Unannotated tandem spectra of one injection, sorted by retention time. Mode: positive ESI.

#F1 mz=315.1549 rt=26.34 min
mz,intensity
95.0782,14
96.8799,5
97.0749,6
107.0629,3
113.0935,7
116.1111,3
137.0907,9
142.1081,5
259.0872,8
261.1534,6
284.0972,11
285.0910,6
288.0656,13
299.2384,6
300.2380,5
301.7059,3
313.2171,5
315.1568,100

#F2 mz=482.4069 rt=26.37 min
mz,intensity
100.0691,5
109.0967,7
111.1119,8
139.0339,4
206.1128,4
283.1730,57
284.1668,5
291.2223,8
305.1890,16
315.2828,4
375.3122,5
431.3343,5
449.3387,4
462.3130,11
464.2380,5
465.2124,6
465.3756,100
466.3802,23
467.3629,7
480.2751,10

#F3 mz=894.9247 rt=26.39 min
mz,intensity
281.1008,71
299.1076,25
345.1536,64
363.1712,18
367.1298,98
368.1415,18
381.1551,36
385.1432,23
449.1751,15
453.1800,85
454.1616,21
467.1890,21
471.1781,21
539.2114,100
540.1972,21
553.2239,30
557.2103,24
558.2241,18
625.2546,36
626.2449,21
639.2608,37
643.2480,16
644.2563,16
711.2883,39
725.2862,24
797.3210,22
883.3453,15
884.3620,15

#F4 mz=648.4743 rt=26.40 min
mz,intensity
121.0635,4
133.0875,3
261.2258,4
283.1638,3
299.2190,2
305.2424,4
327.2017,3
331.2565,2
349.2726,4
353.2284,4
491.2812,7
507.4292,2
515.2296,11
545.3920,3
631.4358,56
632.4388,22
633.4317,8
645.4846,5
648.4646,100

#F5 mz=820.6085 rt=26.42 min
mz,intensity
121.0603,25
270.0262,29
295.0464,29
324.2222,23
353.1922,27
353.9441,23
361.2690,26
415.2544,23
420.7556,26
423.3138,85
438.8920,22
439.8617,22
468.2411,24
479.9203,22
486.2955,33
491.3153,26
493.2276,27
515.2132,30
531.3404,23
543.3986,33
551.4886,30
591.4241,22
658.2292,23
711.2710,24
759.5388,22
771.5463,28
803.5750,54
804.5727,100

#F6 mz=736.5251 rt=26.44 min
mz,intensity
133.0865,2
134.0804,1
261.2206,5
285.2481,1
305.2418,3
306.2466,2
331.2581,1
349.2738,3
551.5000,3
567.4841,1
579.3367,2
593.5427,4
594.5524,3
719.4885,22
720.4966,10
721.4860,2
736.5181,100

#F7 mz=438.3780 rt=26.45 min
mz,intensity
97.0311,5
111.1260,6
112.0820,6
120.0469,8
263.1419,4
271.1714,4
299.2538,7
301.1639,7
321.2766,4
324.0802,20
334.2785,5
335.1728,4
357.1975,4
363.2933,4
377.3523,5
385.3618,5
399.2085,6
405.3254,6
406.2646,5
420.3271,8
421.3466,100
422.3676,28
422.7181,4
423.3651,8
436.2378,5

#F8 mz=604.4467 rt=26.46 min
mz,intensity
121.0636,6
133.0760,5
147.0773,5
277.2223,11
278.2171,9
291.2263,11
297.1886,6
301.1412,5
303.2301,15
305.2418,17
306.2495,7
335.2397,7
349.2620,5
359.1976,6
399.2361,11
403.2392,5
416.2548,6
443.2440,9
447.2610,19
448.2725,11
543.4026,5
564.2761,5
569.3970,10
587.4119,86
588.4191,58
589.4078,9
601.4446,6
604.4473,100

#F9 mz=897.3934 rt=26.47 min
mz,intensity
95.0854,21
281.1058,32
286.2310,17
299.1372,24
325.2711,20
327.1282,16
335.7050,17
341.1577,17
367.1337,100
377.0567,15
385.1460,15
393.2104,14
399.1597,20
428.1458,17
433.1584,15
443.0457,24
453.1650,74
454.1950,19
491.2051,15
506.3146,15
515.2215,16
540.2053,14
565.2770,17
571.2779,24
699.3894,15
785.1829,19
803.5539,17
880.3625,17

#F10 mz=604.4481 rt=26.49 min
mz,intensity
261.2219,6
277.2245,6
291.2258,5
303.1537,4
305.2460,30
321.1403,4
331.2567,6
349.2862,5
393.2959,6
403.2119,5
415.2522,5
436.1713,4
443.2505,5
447.2523,39
448.2642,10
585.2741,4
587.4150,100
588.4178,44
589.4099,6
604.4391,77

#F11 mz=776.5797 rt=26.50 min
mz,intensity
133.0828,8
292.1194,7
301.2753,10
318.1774,7
322.2187,7
333.2864,7
353.2144,10
378.1218,8
384.1348,11
411.1174,7
413.2999,9
415.2437,7
423.2903,15
441.2066,9
475.3588,7
476.2941,8
519.1168,8
544.1729,8
567.2686,12
584.6417,7
605.5394,13
639.2285,8
671.5167,8
719.4872,7
759.5413,100
760.5479,47
761.5358,13
763.5385,24

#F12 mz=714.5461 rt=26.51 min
mz,intensity
95.0813,46
103.0388,44
115.0747,38
268.9586,29
285.2428,36
306.1575,37
307.2564,58
325.2717,42
332.2377,52
349.2589,47
350.2418,42
411.2403,36
415.2955,34
419.1981,30
428.3104,46
448.7688,29
513.3610,28
515.2294,46
523.4705,56
524.4501,61
674.7151,34
678.4581,35
682.4367,46
695.4142,41
697.5151,100
698.5119,49
699.5003,41
712.5627,97

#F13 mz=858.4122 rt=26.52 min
mz,intensity
263.1812,29
288.1178,33
290.1461,30
293.2026,30
294.1549,36
295.1230,27
296.3134,28
310.0656,33
327.1496,33
347.1470,34
361.2057,27
363.1700,51
365.1138,46
368.1996,30
407.3322,30
431.2451,29
453.1745,100
463.2149,28
471.1588,54
627.2603,33
639.2842,61
642.2977,29
644.2542,35
711.3033,42
739.7618,40
776.4678,29
807.7480,37
842.4803,36

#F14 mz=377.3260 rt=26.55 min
mz,intensity
95.0759,5
100.9990,5
105.0579,6
133.1079,6
265.1725,4
316.2259,5
361.2172,4
374.9183,5
375.2496,100

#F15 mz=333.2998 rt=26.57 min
mz,intensity
91.0522,9
96.0793,14
103.9746,13
105.0683,22
107.0935,18
109.1099,11
130.0771,18
141.0669,15
200.2368,8
259.0540,15
282.1773,10
299.2667,11
312.8693,6
315.2522,11
316.2062,14
317.2267,16
319.6618,9
320.0439,6
331.2278,100

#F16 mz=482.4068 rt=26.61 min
mz,intensity
133.0876,6
283.1719,55
284.1870,8
421.3544,4
465.3748,100
466.3805,25
467.3769,6
482.4088,4

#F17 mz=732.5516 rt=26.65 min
mz,intensity
117.0879,2
133.0880,1
261.2179,1
285.2604,2
301.2816,2
335.2613,1
353.2189,2
366.2683,1
371.2322,1
398.2476,1
441.2795,1
485.2983,2
503.3004,2
537.4752,2
547.3269,5
591.4799,2
592.4858,1
593.5444,11
594.5472,3
647.4000,4
648.4271,2
715.5186,29
716.5295,10
717.5271,4
718.5403,1
719.4902,4
730.5312,1
732.5416,100

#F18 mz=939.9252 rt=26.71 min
mz,intensity
281.0972,62
282.0994,12
295.1220,17
327.1395,8
367.1362,100
381.1449,21
385.1443,14
386.1528,15
453.1733,60
454.1623,16
467.1897,34
471.1758,12
539.2135,67
540.2066,12
553.2269,21
557.2268,10
558.2234,9
625.2478,29
626.2397,17
639.2401,17
640.2597,8
700.2946,8
711.2831,10
725.3020,17
798.3222,8
811.3635,8
883.3297,10
897.3817,10

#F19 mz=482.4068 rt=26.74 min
mz,intensity
133.0820,10
283.1734,69
284.1755,9
315.2875,9
377.3284,5
421.3538,5
465.3755,100
466.3792,23
467.3835,5

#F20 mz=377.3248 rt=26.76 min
mz,intensity
130.1454,12
133.0864,19
182.0230,8
261.0678,11
264.0497,7
265.0152,5
272.0825,11
276.0653,5
285.2661,9
301.1421,21
333.2172,7
343.2206,20
357.3200,7
359.2545,13
361.1552,10
370.2680,9
374.2622,4
374.9855,4
375.2591,100
375.6796,5

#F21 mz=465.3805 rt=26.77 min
mz,intensity
101.0583,11
111.0739,10
121.0474,10
267.0757,20
283.1725,79
284.1694,11
287.1722,10
293.2026,12
300.2570,10
301.3611,12
302.2177,8
312.2910,8
323.1659,10
331.1181,11
351.2690,11
365.3161,9
370.8114,9
377.2479,9
385.1545,11
404.1017,10
410.3452,10
411.3024,9
440.1609,11
445.2567,18
446.2679,9
450.2115,13
451.3700,9
463.2993,100

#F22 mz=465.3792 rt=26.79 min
mz,intensity
97.0594,10
111.0367,10
121.0559,12
133.0827,13
137.1119,11
141.1129,11
270.0218,23
283.1776,100
285.1914,9
302.2417,10
310.1904,10
321.2368,13
330.3055,11
333.0746,11
363.2559,12
387.2107,10
394.4300,9
402.9648,12
403.2901,11
415.0395,12
423.1719,10
425.2281,11
428.0674,10
445.2638,45
446.2545,21
447.2681,11
451.3551,17
463.3208,80

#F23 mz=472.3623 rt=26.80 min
mz,intensity
95.0797,6
98.9795,12
107.0776,7
118.0688,5
119.0807,6
121.0600,10
133.0893,6
261.2291,7
265.1936,4
284.1779,5
291.2312,16
292.2393,6
299.2597,97
300.2619,22
305.2505,19
311.1858,7
315.1797,100
316.1773,15
329.2025,7
379.2853,4
435.2440,5
455.3296,17
456.3395,6

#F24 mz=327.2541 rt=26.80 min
mz,intensity
107.0798,86
107.9746,50
110.0535,96
121.1017,61
123.1274,88
126.1003,71
266.1740,100
277.2095,61
293.1926,55
307.1777,52
308.2113,77
309.1551,64
309.8721,14

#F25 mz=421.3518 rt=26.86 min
mz,intensity
93.0634,12
97.0943,9
109.0977,23
271.0779,10
273.0960,11
274.2101,12
278.2156,18
297.2591,12
300.2587,11
308.9657,10
313.6787,9
316.2294,10
321.2377,10
338.0945,12
347.1997,12
351.3242,11
359.1172,10
369.2280,11
374.3932,14
381.2241,10
385.2665,12
387.3185,13
388.2416,11
400.2592,10
401.3186,22
417.1257,16
419.0873,12
419.2754,100

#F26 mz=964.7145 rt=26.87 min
mz,intensity
115.0737,12
282.1018,11
298.2295,14
299.1176,13
333.2488,12
357.1361,13
383.1459,11
391.1153,11
407.2966,22
415.3169,12
424.1784,12
461.1524,13
466.3439,27
468.2227,13
509.0059,11
553.3994,11
566.2684,11
611.2359,15
615.1703,11
621.3737,11
671.4030,11
702.3531,11
724.4840,17
797.5014,11
890.4282,15
946.2623,12
948.6727,24
964.7085,100

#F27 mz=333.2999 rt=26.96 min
mz,intensity
95.0816,31
97.0402,16
109.0980,72
120.0963,30
121.0923,27
128.0641,26
151.0922,17
279.1572,19
290.8813,22
292.2549,16
297.2333,13
297.7537,13
301.2956,19
319.2999,100
331.1681,20
331.2954,20

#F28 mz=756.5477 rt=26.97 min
mz,intensity
307.2614,7
325.2765,6
336.3301,10
355.2795,100
356.2845,21
425.2126,9
721.5051,5
756.5437,23

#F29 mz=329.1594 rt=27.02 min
mz,intensity
91.0614,15
95.0819,19
105.0698,20
109.0826,11
111.0362,10
111.0916,5
119.8362,6
129.0440,15
157.0219,6
267.2444,16
275.1271,13
295.2205,23
301.1529,12
312.2324,17
327.0262,5
327.2428,100

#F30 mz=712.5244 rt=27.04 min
mz,intensity
109.1000,8
307.2617,54
308.2660,14
311.2564,16
325.2735,42
326.2785,6
425.2119,100
426.2126,21
553.3579,4
575.4133,5
677.4824,22
678.4806,7
712.5153,89

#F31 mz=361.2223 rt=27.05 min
mz,intensity
98.0889,66
105.0278,78
123.1453,73
129.0149,100
139.0453,100
226.8675,54
253.1045,83
254.7935,24
254.9552,37
268.1881,85
288.1092,54
301.2089,24
321.2635,51
325.2916,42
327.8859,27
329.2822,61
345.2710,78
359.2528,63

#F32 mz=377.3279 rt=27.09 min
mz,intensity
111.1091,28
119.8704,11
120.0520,11
155.0081,22
289.6808,5
305.1596,15
335.1512,5
339.2552,37
346.1739,25
358.1482,6
362.2832,23
363.3107,84
374.1690,14
374.3544,13
375.0105,10
375.2444,100
375.3547,30

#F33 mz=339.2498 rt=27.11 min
mz,intensity
89.0882,36
120.0449,59
135.8389,27
151.0408,68
279.9273,8
288.0101,12
301.1438,100
302.3028,37
318.7004,37
319.3188,51
320.2999,63
321.2287,63
324.1854,63
335.3863,10
337.2280,56
337.3402,75

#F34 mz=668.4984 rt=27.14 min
mz,intensity
99.0411,5
109.1001,4
307.2619,100
308.2612,21
325.2717,81
326.2753,26
353.2270,5
423.3108,5
481.4318,6
482.4212,5
633.4514,41
634.4630,14
635.4651,5
668.4909,87

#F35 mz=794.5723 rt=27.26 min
mz,intensity
291.2266,13
292.2210,10
295.6954,8
303.1779,6
309.2890,6
316.1075,6
317.2419,8
320.1163,6
328.2523,7
336.3060,6
339.2683,10
341.3154,6
413.2922,10
423.3206,8
425.2180,11
425.3275,7
457.3098,9
479.2116,7
479.3660,6
515.2582,6
605.5472,44
606.5486,57
607.5483,10
627.9808,6
702.4802,13
777.5325,16
779.5446,10
794.5659,100

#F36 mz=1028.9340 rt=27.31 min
mz,intensity
281.1075,55
295.1031,18
299.0977,16
327.2443,17
367.1396,100
368.1425,17
381.1559,10
453.1667,77
454.1705,20
467.1987,14
485.1789,13
515.2372,20
539.2186,34
540.3841,13
543.2150,21
553.2050,15
557.2080,12
558.2100,12
625.2517,27
626.2746,11
639.2536,14
643.2671,20
711.2740,11
797.3203,11
811.3334,12
883.3743,11
897.3835,12
983.4097,11

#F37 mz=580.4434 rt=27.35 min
mz,intensity
109.0985,6
283.1747,10
307.2619,100
308.2669,25
325.2729,67
326.2793,15
327.2793,6
416.3257,8
421.2896,5
545.4029,9
546.4095,6

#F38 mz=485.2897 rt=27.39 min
mz,intensity
91.0547,12
104.0609,4
105.0684,10
107.0848,6
133.0901,18
283.1730,100
284.1796,50
285.1740,12
299.2585,59
315.2876,9
316.2911,11
377.3145,4
421.3632,6
435.2403,7
465.3773,68
466.3828,84
467.3744,18
468.3811,6
483.2355,7
483.4034,6

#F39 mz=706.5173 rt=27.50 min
mz,intensity
119.0521,9
121.0638,15
131.0634,8
135.0780,9
275.2378,8
289.2133,8
291.2288,32
297.2471,28
327.2371,9
331.2586,13
335.2521,11
336.2503,9
341.2617,51
342.2649,11
343.2003,10
377.2600,9
487.2817,19
555.3766,18
567.5015,7
573.3900,9
574.3898,7
613.4299,69
614.4388,30
689.4839,100
690.4920,48
691.4844,13
703.5334,25
704.5198,21

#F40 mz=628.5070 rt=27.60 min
mz,intensity
270.0417,5
271.2311,5
285.2301,7
297.2365,12
299.2567,7
307.1899,22
308.1904,16
311.2453,8
311.3409,7
315.1837,5
322.2674,8
329.1876,11
329.3044,15
339.2453,8
356.2839,6
357.1458,6
371.2151,8
411.3604,5
415.2574,24
423.1866,5
515.2223,9
565.3359,5
567.4427,6
611.4696,100
612.4700,34
613.4742,11
625.4610,6
626.6201,7

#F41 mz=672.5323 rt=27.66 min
mz,intensity
117.0815,3
270.0370,5
271.2446,2
283.2622,2
287.1847,3
309.2701,2
339.2576,3
354.2380,3
357.1422,15
364.2668,5
374.1711,2
416.2603,2
423.3032,10
424.3085,5
436.3338,3
459.2744,18
466.2467,3
481.4236,18
482.4283,5
515.2213,2
525.0120,3
611.4915,5
655.4978,57
655.7582,3
656.5028,9
657.5023,3
670.4249,6
672.5242,100

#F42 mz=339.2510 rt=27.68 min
mz,intensity
105.1008,2
166.1040,3
267.0979,2
277.1411,3
279.2089,2
294.1649,2
294.2637,2
319.1845,3
320.2752,2
321.3301,3
337.2362,4
337.3883,1
337.6763,1
339.2490,100

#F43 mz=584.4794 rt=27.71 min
mz,intensity
221.1313,4
270.0273,20
283.1726,4
299.2619,5
327.1967,8
329.3712,6
330.2949,7
338.0980,6
339.2449,10
371.2252,40
372.2305,11
393.1981,4
423.3053,12
480.3920,6
524.4186,4
565.5443,4
567.4419,100
568.4506,41
569.4407,7
582.6305,10

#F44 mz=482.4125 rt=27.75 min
mz,intensity
133.0853,11
283.1743,100
284.1775,12
299.2502,5
315.2889,6
421.3423,6
465.3747,82
466.3810,20
467.3735,4

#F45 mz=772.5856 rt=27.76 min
mz,intensity
374.2989,12
423.3061,100
424.3104,19
772.5764,15

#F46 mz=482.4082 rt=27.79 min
mz,intensity
133.0829,15
283.1732,100
284.1763,15
315.2924,11
421.3508,5
465.3752,80
466.3795,16
480.3541,4

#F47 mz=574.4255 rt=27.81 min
mz,intensity
105.0665,31
119.0789,29
121.0615,49
269.1693,53
271.2348,31
277.2068,45
291.2298,87
292.2194,31
305.2641,26
331.2658,30
335.2623,97
355.2021,34
371.2111,32
372.2304,72
373.2326,47
374.2176,28
403.2365,72
413.2752,65
423.2996,45
481.3527,66
482.3507,42
511.2045,33
527.1384,35
529.3599,77
554.4240,46
557.4049,100
558.3985,33
571.4733,54

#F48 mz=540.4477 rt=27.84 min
mz,intensity
98.0600,6
133.0804,5
143.0481,6
264.1966,5
265.1577,5
271.2458,8
274.1347,5
285.2695,12
292.0574,13
293.0524,6
299.2553,8
327.1996,59
328.1995,22
329.1932,6
329.3021,11
339.2448,8
426.1204,18
427.1206,6
455.4237,5
479.4010,6
523.4224,100
524.4189,32
525.4242,17
536.5994,6
537.4739,6
538.2717,13
538.5850,55
540.4401,48

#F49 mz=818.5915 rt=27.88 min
mz,intensity
255.2265,100
256.2337,31
257.2416,28
299.2588,16
302.1094,12
339.2222,13
355.1399,11
387.3091,11
401.3422,16
402.3271,13
411.0725,14
414.1909,13
423.1898,16
423.3016,70
455.1654,14
467.3401,12
477.3504,16
477.7903,16
478.2202,13
551.4988,17
575.1556,14
577.3322,11
640.3408,11
772.5745,11
801.5545,70
802.5688,19
803.5496,19
812.5640,15

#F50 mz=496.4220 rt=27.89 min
mz,intensity
120.9613,4
130.0463,5
133.0816,6
283.1750,43
284.1733,13
299.2668,4
300.2468,4
327.2627,15
338.1445,4
359.1573,7
375.2834,5
392.3325,4
405.3674,6
428.3551,5
435.3522,7
441.2866,4
450.2390,7
464.2494,4
479.3883,100
480.3941,25
481.4044,9
494.2564,51
494.4605,9

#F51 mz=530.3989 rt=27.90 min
mz,intensity
65.9720,16
121.0614,29
133.0764,29
141.1137,17
265.2730,17
272.1523,18
285.1600,17
291.2291,100
305.2514,26
311.1828,61
327.2041,29
328.2038,77
329.1973,30
331.1660,24
333.1744,16
335.2538,21
336.2580,21
359.2101,87
360.2025,17
417.0930,16
437.3268,23
439.1576,18
455.3315,47
485.3498,40
510.4020,53
513.3814,40
527.4199,23
528.3976,17

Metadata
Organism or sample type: Bacteria (unidentified marine isolate)
MS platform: micrOTOF-Q II
Medium: A1 liquid medium
Material: bacterial culture extract
Extract: ethyl acetate
Method: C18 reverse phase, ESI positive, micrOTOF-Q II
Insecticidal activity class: B
Project: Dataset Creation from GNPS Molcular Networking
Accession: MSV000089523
